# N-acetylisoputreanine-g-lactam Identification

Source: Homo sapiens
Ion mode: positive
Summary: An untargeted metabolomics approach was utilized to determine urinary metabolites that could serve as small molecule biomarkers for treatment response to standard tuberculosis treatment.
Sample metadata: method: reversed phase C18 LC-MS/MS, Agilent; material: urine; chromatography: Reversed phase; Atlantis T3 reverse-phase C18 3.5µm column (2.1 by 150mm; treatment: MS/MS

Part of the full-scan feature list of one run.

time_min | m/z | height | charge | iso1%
19.83 | 127.041 | 1.7e3 | - | -
19.84 | 127.074 | 1.4e3 | - | -
19.87 | 165.045 | 1.7e3 | - | -
19.88 | 87.093 | 1.8e3 | - | -
19.88 | 131.076 | 1.5e3 | - | -
19.89 | 195.124 | 2.3e3 | - | -
19.89 | 129.103 | 1.9e3 | - | -
19.89 | 145.084 | 1.8e3 | - | -
19.90 | 153.074 | 2.0e3 | - | -
19.90 | 255.032 | 1.4e3 | - | -
19.91 | 181.071 | 2.2e3 | - | -
19.91 | 112.112 | 1.7e3 | - | -
19.91 | 202.049 | 1.4e3 | - | -
19.92 | 189.051 | 2.2e3 | - | -
19.93 | 110.035 | 2.6e3 | - | -
19.93 | 255.035 | 1.4e3 | - | -
19.94 | 195.004 | 1.5e3 | - | -
19.95 | 165.044 | 1.7e3 | - | -
19.96 | 90.056 | 1.8e3 | - | -
19.98 | 141.101 | 1.3e3 | - | -
19.99 | 183.147 | 2.1e3 | - | -
20.00 | 223.002 | 1.6e3 | - | -
20.01 | 130.090 | 2.4e3 | - | -
20.02 | 143.112 | 1.3e3 | - | -
20.03 | 152.097 | 2.2e3 | - | -
20.04 | 189.055 | 2.1e3 | - | -
20.04 | 158.087 | 1.3e3 | - | -
20.05 | 195.123 | 2.3e3 | - | -
20.05 | 91.041 | 1.6e3 | - | -
20.05 | 61.266 | 1.6e3 | - | -
20.05 | 87.094 | 1.4e3 | - | -
20.05 | 74.954 | 1.4e3 | - | -
20.05 | 197.118 | 1.3e3 | - | -
20.06 | 195.126 | 2.1e3 | - | -
20.08 | 127.041 | 1.8e3 | - | -
20.08 | 299.020 | 1.3e3 | - | -
20.09 | 89.062 | 2.3e3 | - | -
20.10 | 100.934 | 1.8e3 | - | -
20.10 | 73.064 | 1.6e3 | - | -
20.10 | 87.091 | 1.5e3 | - | -
